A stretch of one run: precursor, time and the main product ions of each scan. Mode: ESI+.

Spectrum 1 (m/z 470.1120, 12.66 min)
large (30-100%)	470.109
small (0-5%)	195.052 303.974 428.100

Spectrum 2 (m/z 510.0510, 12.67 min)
large (30-100%)	468.041 470.039
medium (5-30%)	328.903 330.900 368.921 370.919 414.140 415.144 426.029 469.043 471.039 510.052
small (0-5%)	245.922 296.926 315.020 326.906 329.910 368.041 369.925 381.931 383.925 409.962 411.964 423.975 425.981 427.040 428.026 452.014

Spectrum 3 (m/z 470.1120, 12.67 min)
large (30-100%)	470.112
small (0-5%)	116.059 172.119 326.969 428.105

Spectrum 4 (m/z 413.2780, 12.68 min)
large (30-100%)	73.049 116.057 189.022 301.149 326.974 327.977
medium (5-30%)	59.994 81.073 88.028 95.088 119.095 133.105 138.003 146.070 171.012 179.984 181.000 215.197 243.033 243.145 272.242 292.979 315.021 316.033 325.006 328.963 329.408 413.280

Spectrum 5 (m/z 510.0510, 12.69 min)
large (30-100%)	468.041 470.039
medium (5-30%)	328.903 330.902 368.922 370.921 381.930 414.140 426.027 469.042 510.053
small (0-5%)	245.917 296.925 326.903 369.926 383.931 409.961 415.143 423.969 425.980 471.040 486.050

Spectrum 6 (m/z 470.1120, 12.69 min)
large (30-100%)	470.112
small (0-5%)	172.122 428.095

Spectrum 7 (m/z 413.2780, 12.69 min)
large (30-100%)	116.053 189.018 326.973
medium (5-30%)	73.051 79.053 88.023 109.104 145.083 149.054 151.022 153.059 185.100 274.991 277.717 296.931 301.152 315.022 327.976 344.985 406.118 413.277
small (0-5%)	81.078 146.109 147.069 172.131 315.216 316.933 320.023

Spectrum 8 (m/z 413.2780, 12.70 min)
large (30-100%)	189.017 326.977
medium (5-30%)	59.992 73.052 88.027 95.094 116.058 117.058 136.028 192.002 197.034 230.277 243.030 249.029 255.916 296.932 301.148 305.999 307.103 310.953 311.952 315.031 315.071 327.985 328.047 328.973 344.175 398.999

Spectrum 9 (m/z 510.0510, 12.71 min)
large (30-100%)	468.041 470.038
medium (5-30%)	328.901 330.896 368.921 370.921 414.140 426.025 469.043 471.041 510.052
small (0-5%)	245.917 247.917 296.931 326.909 368.039 369.925 381.928 383.925 397.958 409.957 411.969 415.143 425.976 428.026

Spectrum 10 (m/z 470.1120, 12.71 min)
large (30-100%)	470.111
small (0-5%)	95.087 116.064 326.974 428.102 430.086

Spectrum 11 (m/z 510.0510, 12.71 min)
large (30-100%)	468.040 470.037
medium (5-30%)	328.902 330.900 368.921 370.918 414.140 415.143 426.027 469.043 510.051
small (0-5%)	245.917 296.928 315.018 326.907 329.900 368.038 369.925 371.926 381.929 383.927 409.963 411.980 428.030 471.045 486.055

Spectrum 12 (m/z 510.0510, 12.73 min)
large (30-100%)	468.041 470.039
medium (5-30%)	328.902 330.902 368.921 370.918 381.927 414.141 426.025 469.044 471.039 510.052
small (0-5%)	245.919 294.904 296.927 323.974 326.907 383.929 397.958 409.958 415.143 416.141 423.967 425.978 428.033

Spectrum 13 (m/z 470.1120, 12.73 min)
large (30-100%)	470.111
small (0-5%)	73.052 116.057 186.101 326.977 327.979 428.095 452.112

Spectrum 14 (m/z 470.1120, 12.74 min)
large (30-100%)	470.112
small (0-5%)	74.049 79.055 88.079 128.150 227.067 232.148 326.976 327.971

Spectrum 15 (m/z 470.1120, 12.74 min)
large (30-100%)	470.112
small (0-5%)	73.051 161.095 191.105 259.122 270.265 326.975 341.993 354.980 361.201 452.111

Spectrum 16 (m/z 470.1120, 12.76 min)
large (30-100%)	470.112
small (0-5%)	73.048 105.070 133.098 172.120 187.154 326.968 327.972 428.030

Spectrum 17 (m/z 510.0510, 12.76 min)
large (30-100%)	468.041 470.038
medium (5-30%)	328.904 330.901 368.920 370.919 414.140 426.030 469.042 471.046 510.052
small (0-5%)	245.918 296.930 315.020 326.907 329.907 368.045 369.922 381.927 382.933 383.917 397.948 409.960 415.147 423.976 425.978 428.027

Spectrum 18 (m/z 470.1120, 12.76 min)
large (30-100%)	470.112
small (0-5%)	91.058 95.086 116.055 168.954 326.969 428.115 428.245 429.118

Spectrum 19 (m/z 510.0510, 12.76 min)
large (30-100%)	468.040 470.038
medium (5-30%)	328.902 330.901 368.921 370.918 414.139 426.028 469.044 471.043 510.053
small (0-5%)	245.914 296.927 315.026 323.973 326.907 368.037 369.926 381.930 383.931 409.961 411.967 415.142 428.026 486.052

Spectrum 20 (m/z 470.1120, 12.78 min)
large (30-100%)	470.110
small (0-5%)	73.048 95.088 97.013 105.074 116.059 119.087 129.150 142.127 145.103 147.122 169.107 172.117 172.128 185.067 186.138 210.144 217.113 233.100 286.242 315.907 319.153 370.991 376.066 402.737 428.100 433.114 439.290

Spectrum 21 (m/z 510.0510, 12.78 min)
large (30-100%)	468.041 470.039
medium (5-30%)	328.902 330.899 368.920 370.918 414.140 426.030 469.046 510.050
small (0-5%)	245.915 296.926 315.017 326.910 329.907 369.925 381.931 383.923 409.963 411.967 415.146 423.977 425.984 428.024 471.038

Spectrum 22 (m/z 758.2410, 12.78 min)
large (30-100%)	147.071 281.059 341.027
medium (5-30%)	73.050 149.050 207.038 221.092 225.051 265.022 267.007 282.060 283.060 326.974 342.025 343.026 355.079 415.048
small (0-5%)	148.071 150.051 208.037 222.093 223.077 268.987 299.073 324.999 327.979 400.996 416.041

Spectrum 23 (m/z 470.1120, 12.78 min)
large (30-100%)	470.115
medium (5-30%)	107.086 157.107 167.044 172.119 172.131 249.064 279.031 376.065 433.097
small (0-5%)	81.075 122.113 123.087 134.066 159.131 191.035 197.067 200.109 222.239 243.120 243.165 259.023 306.001 338.254 356.882 412.219 416.834 429.160

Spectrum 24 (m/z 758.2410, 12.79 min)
large (30-100%)	147.071 149.049 221.091 281.058 282.059 326.974 341.025
medium (5-30%)	73.050 148.073 150.053 184.078 207.037 209.014 222.091 267.009 268.064 270.071 283.061 299.072 325.002 325.995 342.027 355.076 359.041 415.050 429.104
small (0-5%)	223.068 357.073

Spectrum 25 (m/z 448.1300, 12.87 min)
large (30-100%)	406.117
medium (5-30%)	141.983 224.968 266.980 292.982 305.991 306.996 320.007 364.106 388.106 390.088 407.120 408.114
small (0-5%)	165.982 183.994 248.967 252.962 267.980 291.003 291.976 293.986 294.981 307.997 334.023 348.038 365.108 389.109 391.091

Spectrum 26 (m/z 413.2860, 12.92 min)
large (30-100%)	171.010 189.023 301.149 326.975
medium (5-30%)	73.052 88.025 116.057 163.101 211.940 327.977
small (0-5%)	133.016 137.133 145.107 149.978 154.165 163.026 172.122 190.026 203.125 256.944 264.176 273.214 296.918 314.948 319.152 325.001 329.043 393.110

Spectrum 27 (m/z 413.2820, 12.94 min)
large (30-100%)	171.010 189.023 301.151 326.974 413.277
medium (5-30%)	73.054 89.023 93.077 116.058 151.956 159.117 190.029 215.111 302.151 317.326 327.978 329.044
small (0-5%)	105.077 116.082 119.099 120.090 138.092 198.011 208.083 229.974 270.335 296.920 396.335

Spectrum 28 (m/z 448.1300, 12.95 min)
large (30-100%)	406.117
medium (5-30%)	141.983 266.979 292.983 305.991 306.997 320.005 364.106 388.107 390.087 407.121 408.115
small (0-5%)	183.994 224.969 248.966 252.961 291.002 291.976 293.986 334.022 348.039 389.106 391.092

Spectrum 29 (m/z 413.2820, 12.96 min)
large (30-100%)	189.022 301.146 326.970
medium (5-30%)	73.050 88.025 116.058 149.984 151.033 171.012 413.280
small (0-5%)	88.050 91.056 93.083 117.062 120.088 123.123 141.039 148.075 176.963 190.029 192.026 202.118 240.238 261.118 302.701 317.387 330.319 399.016

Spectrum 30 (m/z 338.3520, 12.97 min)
large (30-100%)	69.074 79.058 81.073 83.089 93.074 95.089 97.069 97.105 100.080 107.090 111.084 121.105
medium (5-30%)	55.058 67.058 71.088 72.083 77.042 83.053 85.104 86.064 91.058 105.074 109.105 111.120 114.095 125.101 135.122 149.137
